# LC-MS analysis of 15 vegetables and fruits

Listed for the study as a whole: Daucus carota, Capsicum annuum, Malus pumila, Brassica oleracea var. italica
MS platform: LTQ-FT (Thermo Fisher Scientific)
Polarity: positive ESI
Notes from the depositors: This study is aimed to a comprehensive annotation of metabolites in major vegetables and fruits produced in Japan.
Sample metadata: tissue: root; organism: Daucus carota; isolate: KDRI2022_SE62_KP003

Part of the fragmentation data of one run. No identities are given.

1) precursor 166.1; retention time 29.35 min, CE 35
mz,intensity
119.9,100
149.0,4

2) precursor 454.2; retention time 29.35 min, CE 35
mz,intensity
165.7,12
195.1,23
213.2,28
243.9,21
287.1,19
288.5,23
289.2,100
292.1,16
334.2,31
337.4,9
354.3,9
355.4,15
360.2,13
366.1,10
393.8,15
397.1,9
411.3,48
418.2,18
436.2,63
437.1,7
442.3,17
445.7,55

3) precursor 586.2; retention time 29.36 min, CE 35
mz,intensity
232.1,4
251.3,3
258.8,3
289.1,29
309.5,2
337.5,2
357.0,3
371.0,2
420.0,10
421.0,100
451.4,4
453.3,3
456.2,2
469.8,4
471.1,7
476.7,2
485.4,4
489.3,3
502.9,5
508.0,6
548.2,6
550.2,5
552.2,10
567.0,5
568.1,9

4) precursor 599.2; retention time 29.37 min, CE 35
mz,intensity
311.1,100
364.9,5
430.9,2
434.0,5
537.1,3
581.4,3

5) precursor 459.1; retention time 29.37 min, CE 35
mz,intensity
129.9,6
146.9,18
165.9,5
167.0,3
183.2,4
229.3,3
231.3,6
242.3,6
293.0,6
301.1,14
310.9,3
319.0,3
326.9,3
329.2,7
333.1,9
340.2,3
353.4,66
362.5,30
366.5,3
370.3,3
372.5,4
374.5,8
388.8,18
396.1,7
407.7,23
408.5,4
415.4,100
422.5,31
425.6,11
427.0,17
440.3,9
441.2,20
442.0,3
443.4,27
446.6,4
447.7,11

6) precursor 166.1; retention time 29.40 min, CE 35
mz,intensity
119.9,100
149.0,4

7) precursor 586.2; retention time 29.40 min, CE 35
mz,intensity
258.8,4
289.1,21
300.4,3
340.3,2
420.2,11
421.0,100
456.4,4
471.2,6
506.9,2
522.8,3
549.6,3
567.3,3

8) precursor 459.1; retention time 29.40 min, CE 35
mz,intensity
130.1,27
146.7,44
166.0,87
167.1,28
168.1,25
212.9,55
259.2,10
267.0,20
283.1,23
293.5,10
294.2,11
298.3,25
301.1,63
318.2,11
325.1,23
328.9,23
333.0,25
344.1,30
353.7,73
360.4,18
362.5,37
376.0,36
389.1,53
393.1,65
397.0,15
397.7,25
407.5,63
414.4,55
415.4,13
423.6,14
439.5,16
440.3,13
441.0,33
447.8,37
449.8,100
451.3,13

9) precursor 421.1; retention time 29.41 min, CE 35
mz,intensity
126.9,73
255.9,2
259.0,10
289.0,100
385.1,3
402.2,2

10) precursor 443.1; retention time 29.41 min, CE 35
mz,intensity
311.1,3
317.0,100

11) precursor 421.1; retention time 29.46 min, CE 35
mz,intensity
126.9,75
258.6,6
289.0,100
377.1,3
385.1,6

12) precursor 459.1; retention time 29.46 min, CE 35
mz,intensity
130.1,20
147.0,33
164.7,12
166.1,52
167.0,19
204.1,10
211.9,18
215.0,25
217.0,22
244.9,18
249.1,40
268.3,18
301.2,29
324.8,15
328.4,13
333.2,9
338.3,13
345.2,20
346.4,11
353.6,84
355.3,11
362.7,47
363.3,12
372.9,42
397.6,100
400.7,11
408.1,78
410.1,12
415.3,45
416.1,42
417.0,18
422.2,24
427.0,37
437.6,12
441.1,32
447.8,47

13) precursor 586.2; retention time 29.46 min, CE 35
mz,intensity
184.1,10
229.1,13
258.9,31
288.3,11
300.2,47
301.1,14
331.9,15
344.5,14
377.9,28
393.3,12
405.1,21
410.4,11
421.4,79
422.3,93
423.1,63
428.6,25
440.1,17
451.9,9
455.2,100
469.4,10
471.0,25
472.1,10
474.1,17
479.9,13
481.0,10
488.9,25
497.1,62
498.2,25
515.9,9
526.9,51
538.8,15
554.6,16
568.6,38
569.3,11
577.4,9
578.3,15

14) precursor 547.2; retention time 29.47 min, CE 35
mz,intensity
166.1,2
220.1,54
337.9,3
382.0,100
385.3,4

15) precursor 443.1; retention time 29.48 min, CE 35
mz,intensity
311.1,2
317.1,100

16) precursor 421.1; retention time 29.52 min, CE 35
mz,intensity
126.9,65
256.0,2
258.8,5
289.0,100
385.2,4
392.3,2
411.4,3

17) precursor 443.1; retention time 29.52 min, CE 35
mz,intensity
311.1,3
317.1,100

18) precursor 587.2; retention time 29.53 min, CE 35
mz,intensity
175.1,11
182.9,9
210.5,11
300.2,100
304.2,15
361.7,10
378.0,11
384.5,10
385.7,10
389.4,18
410.5,12
421.0,39
421.9,33
423.1,52
428.3,27
429.3,10
440.5,15
444.3,14
455.2,80
471.3,16
472.2,11
479.4,17
480.9,12
497.4,90
498.4,35
505.6,17
507.5,14
512.8,13
515.5,70
542.7,25
543.5,9
565.2,68
566.1,14
568.7,33
571.4,23
577.4,18

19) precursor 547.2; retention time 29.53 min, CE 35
mz,intensity
220.1,43
382.0,100
384.3,2
385.3,4
421.1,3
467.2,2
511.3,3
531.1,2
539.0,2

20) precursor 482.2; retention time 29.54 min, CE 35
mz,intensity
166.0,100
213.0,3
274.0,2
319.3,3
320.1,4
367.3,2
393.2,3
416.8,6
463.4,13
464.2,5
471.1,11
472.9,3
476.9,5

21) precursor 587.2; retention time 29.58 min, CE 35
mz,intensity
211.0,15
230.0,18
289.1,11
290.2,20
300.1,100
324.2,12
325.3,12
336.2,14
373.5,20
377.8,11
389.2,17
399.2,11
422.0,96
423.5,12
428.4,23
440.6,21
455.2,43
488.9,11
497.4,28
498.5,19
500.5,12
506.7,25
515.3,15
519.9,20
526.9,26
543.2,13
547.2,25
552.0,11
553.9,14
554.6,11
556.0,22
568.6,56
569.2,21
570.2,11
577.4,23
578.2,20

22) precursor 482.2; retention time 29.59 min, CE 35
mz,intensity
142.1,3
166.0,100
226.0,4
271.1,3
280.4,6
283.0,3
305.2,2
309.9,2
317.2,2
345.3,3
361.3,2
381.9,6
390.3,13
417.6,2
419.2,3
424.2,4
436.2,3
437.5,5
438.3,5
439.5,15
452.1,8
454.2,9
464.2,9
473.5,15

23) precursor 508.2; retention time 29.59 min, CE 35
mz,intensity
166.0,100
171.0,14
260.1,30
300.1,8
310.2,9
320.2,2
327.8,9
329.1,4
345.9,4
379.4,3
385.7,4
386.4,5
395.1,7
404.4,6
421.1,5
428.1,3
445.5,8
446.3,2
449.2,4
462.2,6
465.5,2
471.4,3
472.1,8
490.2,25
499.4,3

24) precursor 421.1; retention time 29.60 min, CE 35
mz,intensity
126.9,60
127.9,23
191.2,2
242.0,5
259.4,2
260.0,7
266.2,3
289.0,43
290.1,100
313.9,2
338.9,2
361.9,4
377.3,4
386.2,22
404.2,7
413.4,6

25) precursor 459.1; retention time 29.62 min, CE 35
mz,intensity
147.1,26
165.9,28
199.2,12
214.5,12
241.1,16
259.0,11
281.2,24
285.5,9
293.3,13
295.1,8
298.3,9
301.2,9
313.1,9
325.2,23
327.2,18
332.7,10
354.1,100
357.6,10
375.4,8
385.2,24
387.6,12
393.7,24
399.3,9
400.9,15
408.0,10
416.4,17
419.1,9
423.1,25
424.3,14
425.8,24
427.4,30
442.2,18
443.1,18
446.8,11
448.9,39
450.4,18

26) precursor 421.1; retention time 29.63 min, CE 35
mz,intensity
126.9,49
128.0,34
166.0,3
197.0,3
242.1,5
254.1,3
257.1,2
258.9,4
260.1,15
289.0,27
290.1,100
302.1,6
328.0,2
362.1,3
377.2,13
386.2,14
403.7,9
404.3,9
406.4,3
413.3,5

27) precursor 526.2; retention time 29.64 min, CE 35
mz,intensity
166.0,100
276.9,2
342.9,4
351.1,2
363.1,2
369.3,4
427.8,4
463.3,3
466.2,4
479.3,3
508.2,19
517.1,7

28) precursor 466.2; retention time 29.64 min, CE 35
mz,intensity
146.9,4
160.9,5
166.0,3
189.0,3
209.1,3
218.0,3
254.0,4
267.1,3
289.1,4
300.8,2
302.8,3
304.1,4
309.0,4
320.4,2
336.1,4
368.2,9
376.9,10
388.4,3
394.6,5
401.7,5
403.2,8
403.9,3
405.2,4
413.1,5
419.5,9
421.0,100
422.3,16
426.4,6
429.9,3
430.9,6
435.2,3
447.6,4
448.3,24
449.1,4
454.5,12
456.0,10

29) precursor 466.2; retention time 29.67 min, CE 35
mz,intensity
136.8,4
143.8,4
166.2,4
208.2,2
226.0,10
244.0,4
265.7,2
267.0,5
268.6,3
288.9,9
318.4,2
337.4,2
338.2,2
358.8,6
363.1,3
387.3,4
390.2,6
393.0,4
399.1,2
401.7,2
412.7,4
413.3,8
419.4,18
420.4,12
421.0,100
426.3,15
430.8,14
432.1,3
436.0,2
448.3,19
457.4,5

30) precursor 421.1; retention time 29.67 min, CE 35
mz,intensity
127.0,53
128.0,22
242.1,5
260.1,17
289.0,36
290.0,100
302.1,4
331.8,6
334.1,2
340.6,2
341.5,3
346.4,2
368.5,2
374.7,4
377.1,11
378.6,3
386.1,16
387.2,2
396.0,4
399.9,3
403.6,10
404.3,15
412.4,4
413.2,9
